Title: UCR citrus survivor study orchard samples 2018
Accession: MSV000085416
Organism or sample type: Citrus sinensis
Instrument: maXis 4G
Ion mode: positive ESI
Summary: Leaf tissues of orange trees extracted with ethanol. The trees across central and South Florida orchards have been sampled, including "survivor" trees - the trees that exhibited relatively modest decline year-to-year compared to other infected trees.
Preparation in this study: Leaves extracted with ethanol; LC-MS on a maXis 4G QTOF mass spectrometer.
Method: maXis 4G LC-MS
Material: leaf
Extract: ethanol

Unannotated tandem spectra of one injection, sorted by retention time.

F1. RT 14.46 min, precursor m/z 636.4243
strong (>30%): 636.422
medium (5-30%): 634.438 633.495 633.422 633.149 619.537 573.424 561.399 473.155 396.221 378.241 321.130 295.160 283.056 165.047 137.135 137.059 135.002

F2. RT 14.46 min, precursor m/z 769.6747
strong (>30%): 769.675 767.461 766.441 229.007 214.985 213.009 210.991 198.987 197.072 180.983
medium (5-30%): 767.725 767.374 709.320 580.373 199.013 181.063 179.004 168.069

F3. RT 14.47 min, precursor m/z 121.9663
strong (>30%): 121.967
medium (5-30%): 80.928

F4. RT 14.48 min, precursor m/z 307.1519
strong (>30%): 307.150 305.176 305.141
medium (5-30%): 305.209 305.092 266.099 262.046 259.094 251.033 249.178 249.115 245.112 163.072 153.052 151.100 134.059 123.035 82.989

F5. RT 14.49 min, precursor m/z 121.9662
strong (>30%): 121.966
medium (5-30%): 107.063 103.953

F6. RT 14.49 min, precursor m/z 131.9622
strong (>30%): 121.967
medium (5-30%): 131.963 116.974 109.018 105.952 103.954 97.999 90.977 88.005 86.097
weak (<5%): 106.012

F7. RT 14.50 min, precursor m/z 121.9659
strong (>30%): 121.967
medium (5-30%): 109.862 82.934

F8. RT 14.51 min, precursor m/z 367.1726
strong (>30%): 365.267 365.192 365.159 279.161 251.122 237.111 234.124 193.084 137.061 123.042 121.066 83.086
medium (5-30%): 365.246 307.158 293.145 195.070 181.088 164.081

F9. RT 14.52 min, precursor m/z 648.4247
strong (>30%): 648.425
medium (5-30%): 645.487 645.410 435.192 396.216 369.048 357.157 345.236 317.175 295.150 294.169 293.171 282.296 265.106 226.958 193.082 187.140 117.969

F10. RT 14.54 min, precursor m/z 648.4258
strong (>30%): 648.420
medium (5-30%): 582.802 515.022 452.207 403.211 396.208 385.185 356.074 327.139 265.149 255.119 214.099 197.079 193.086 184.969 123.041 103.960 101.072

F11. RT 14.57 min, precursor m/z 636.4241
strong (>30%): 636.426
medium (5-30%): 430.913 396.212 379.192 362.931 226.953 158.965
weak (<5%): 634.339 575.068 432.002 397.911 391.173 274.880 270.158 221.124 186.999 100.074 90.977

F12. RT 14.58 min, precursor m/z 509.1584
strong (>30%): 281.081 251.070
medium (5-30%): 507.390 507.254 507.169 506.251 485.821 461.313 306.891 299.088 282.078 279.153 268.918 260.885 210.182 195.118 193.069 90.978

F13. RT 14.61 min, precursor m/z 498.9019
strong (>30%): 226.950 158.965
medium (5-30%): 497.281 479.780 434.867 430.913 422.227 388.838 383.192 366.202 362.927 335.963 329.166 307.154 303.844 269.213 226.913 160.968

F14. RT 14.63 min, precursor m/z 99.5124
strong (>30%): 98.010 97.010 88.003 78.999
medium (5-30%): 96.010 89.003 77.999
weak (<5%): 93.989 93.002 84.986 83.997 79.998 79.068

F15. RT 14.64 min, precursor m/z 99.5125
strong (>30%): 98.007 97.010 89.002 88.005
medium (5-30%): 83.999 79.995 78.999
weak (<5%): 94.001 93.132 93.008 79.944 75.936

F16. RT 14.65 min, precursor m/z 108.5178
strong (>30%): 98.014 96.010 87.004 77.998
medium (5-30%): 106.014 98.950 97.011 94.012 90.950 89.008 88.005 86.008 81.936
weak (<5%): 99.948 97.873 80.942

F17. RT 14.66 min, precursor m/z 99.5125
strong (>30%): 98.007 97.010 88.004
medium (5-30%): 89.002 87.003 83.997 79.996 78.998
weak (<5%): 96.007 93.999 93.001 92.948 90.006 84.997 84.971 82.997 80.996

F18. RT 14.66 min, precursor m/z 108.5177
strong (>30%): 96.009 87.004
medium (5-30%): 106.016 98.015 94.010 88.005 86.008 78.998 77.998
weak (<5%): 100.942 99.954 97.021 97.004 89.921 87.026 85.007 81.937 80.940

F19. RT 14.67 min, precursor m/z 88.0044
strong (>30%): 88.006 86.004 85.007 84.003 77.999 74.999
medium (5-30%): 82.998

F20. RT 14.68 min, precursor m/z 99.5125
strong (>30%): 98.007 97.010 89.002 88.005 87.004
medium (5-30%): 96.011 93.006 90.950 84.995 84.017 83.997 82.999 79.997 79.000
weak (<5%): 75.935

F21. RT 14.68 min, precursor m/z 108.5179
strong (>30%): 96.009 87.004 77.999
medium (5-30%): 98.014 95.010 86.007 82.996 78.997
weak (<5%): 107.018 99.950 99.011 97.992 94.013 88.953 88.005 85.003 81.996 76.996

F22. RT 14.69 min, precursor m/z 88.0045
strong (>30%): 88.006 86.006 77.999 77.002
medium (5-30%): 84.004 81.997

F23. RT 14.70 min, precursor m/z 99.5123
strong (>30%): 98.008 97.013 88.005 87.005 79.000
medium (5-30%): 97.987 97.083 96.013 89.001 85.944 84.995 83.995 77.998
weak (<5%): 79.076

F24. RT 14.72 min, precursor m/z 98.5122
strong (>30%): 97.009 96.009 87.005 77.997
medium (5-30%): 95.011 88.004 82.996 79.019

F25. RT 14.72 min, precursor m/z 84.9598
strong (>30%): 84.960

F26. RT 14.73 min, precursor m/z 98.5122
strong (>30%): 96.009 87.004
medium (5-30%): 97.010 88.005 82.998 77.999
weak (<5%): 96.984 93.002 92.987 90.010 89.000 88.023 86.009 85.002 81.032 79.001 77.936

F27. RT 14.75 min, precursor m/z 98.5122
strong (>30%): 96.010 87.004
medium (5-30%): 97.012 88.006 82.997 77.999
weak (<5%): 95.923 90.945 90.002 89.001 87.924 77.004

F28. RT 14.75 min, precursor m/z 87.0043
strong (>30%): 81.997 77.002

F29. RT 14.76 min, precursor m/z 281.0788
strong (>30%): 281.082
medium (5-30%): 275.047 272.075 267.030 263.894 259.898 251.953 250.082 249.077 248.862 241.887 239.068 216.031 197.984 193.012 166.889 156.894 125.985

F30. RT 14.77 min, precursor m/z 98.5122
strong (>30%): 96.009 87.005
medium (5-30%): 88.005 77.998
weak (<5%): 97.008 93.002 90.946 89.943 88.023 86.007 82.997 78.998

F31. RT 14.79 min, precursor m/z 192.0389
strong (>30%): 192.037 185.060 167.980 160.016 146.959 133.964 130.078 128.951 126.954 123.966
medium (5-30%): 156.090 151.945 142.039 135.046 134.022 128.878 128.019 105.061

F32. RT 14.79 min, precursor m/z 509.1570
strong (>30%): 281.079 251.068
medium (5-30%): 401.109 386.111 299.090 282.083 269.077 252.075
weak (<5%): 410.118 333.043 300.098 287.087 281.005 250.941 229.087 225.112 213.053 80.062

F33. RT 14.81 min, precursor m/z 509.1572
strong (>30%): 281.079 251.069
medium (5-30%): 299.091 282.082 269.082
weak (<5%): 401.109 395.116 300.092 283.085 281.035 280.129 272.063 267.097 266.068 258.247 252.073 243.064 229.086

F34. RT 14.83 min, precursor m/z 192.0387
strong (>30%): 189.057 187.041 186.063 185.062 182.035 177.032 172.028 170.977 167.980 167.954 165.069 160.017 150.937 146.977 146.959 128.950 128.062 123.962

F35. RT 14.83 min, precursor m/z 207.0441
strong (>30%): 207.044 143.997 125.986 102.971 84.959
medium (5-30%): 201.050 200.045 196.035 185.048 168.989 167.926 165.010 162.003 158.980 148.986 128.953 117.976 113.964

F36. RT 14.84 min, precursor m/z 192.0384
strong (>30%): 192.038 190.055 185.058 183.086 181.027 172.027 169.979 162.989 151.950 151.012 146.976 140.953 135.042 128.953
medium (5-30%): 189.055 120.947 107.963 97.064

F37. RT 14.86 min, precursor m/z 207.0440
strong (>30%): 143.996 128.952 125.987 84.960
medium (5-30%): 207.042 200.045 196.036 191.950 189.181 175.067 175.026 174.024 172.980 162.007 136.121 129.068 118.964 90.042

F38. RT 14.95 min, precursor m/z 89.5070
strong (>30%): 87.004
medium (5-30%): 86.007 82.997 81.939 77.999
weak (<5%): 88.004 81.997 80.936 79.995 79.001 77.002

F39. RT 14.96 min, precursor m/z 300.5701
strong (>30%): 290.081 259.097 243.067 231.102 213.055 175.039
medium (5-30%): 296.087 288.077 287.071 286.020 267.059 249.975 242.983 229.090 214.058 182.068 180.885 147.044

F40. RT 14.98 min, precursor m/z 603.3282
strong (>30%): 349.143 345.242
medium (5-30%): 491.144 386.108 346.242 327.163 281.077 243.172 228.078 213.054 125.057 81.031
weak (<5%): 492.142 374.017 350.143 258.088 243.069 183.098

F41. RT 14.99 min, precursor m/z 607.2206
strong (>30%): 349.142
medium (5-30%): 350.145 346.248 345.241
weak (<5%): 491.137 386.105 371.106 347.243 315.058 299.087 282.073 281.080 267.030 244.177 243.175 243.064 214.055 213.056

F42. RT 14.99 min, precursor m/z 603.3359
strong (>30%): 349.142 345.241
medium (5-30%): 386.112 374.009 346.247 343.216 281.080 243.172 243.066 213.056 125.057
weak (<5%): 491.140 350.140 259.095 229.088 214.058 81.071 81.031

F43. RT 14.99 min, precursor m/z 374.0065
strong (>30%): 213.055 185.059
medium (5-30%): 349.027 327.156 243.066 230.094 228.080 228.038 226.903 215.055 214.056 200.051
weak (<5%): 359.163 298.078 258.089 241.050 130.074 123.116

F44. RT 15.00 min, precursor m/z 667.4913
strong (>30%): 349.141 345.241
medium (5-30%): 627.184 436.127 414.895 347.244 346.245 343.219 333.047 259.092 244.069 243.172 203.180
weak (<5%): 605.321 571.021 291.053 283.018 243.063

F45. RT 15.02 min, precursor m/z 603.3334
strong (>30%): 349.143 345.240
medium (5-30%): 491.149 386.113 346.247 290.086 281.081 244.176 243.173 243.065 228.078 213.055
weak (<5%): 374.011 343.228 327.156 259.103 214.060 81.030

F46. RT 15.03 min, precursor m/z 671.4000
strong (>30%): 349.143 346.245 345.240
medium (5-30%): 576.974 547.065 415.107 367.012 366.005 351.151 350.143 347.245 327.155 243.171 229.086 81.032
weak (<5%): 407.038 400.127 259.100

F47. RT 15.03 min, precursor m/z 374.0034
strong (>30%): 213.056
medium (5-30%): 349.029 327.159 243.066 228.077 214.061 200.045 186.065 185.062
weak (<5%): 333.056 327.047 297.114 290.895 285.110 227.074 172.051 157.066 129.073
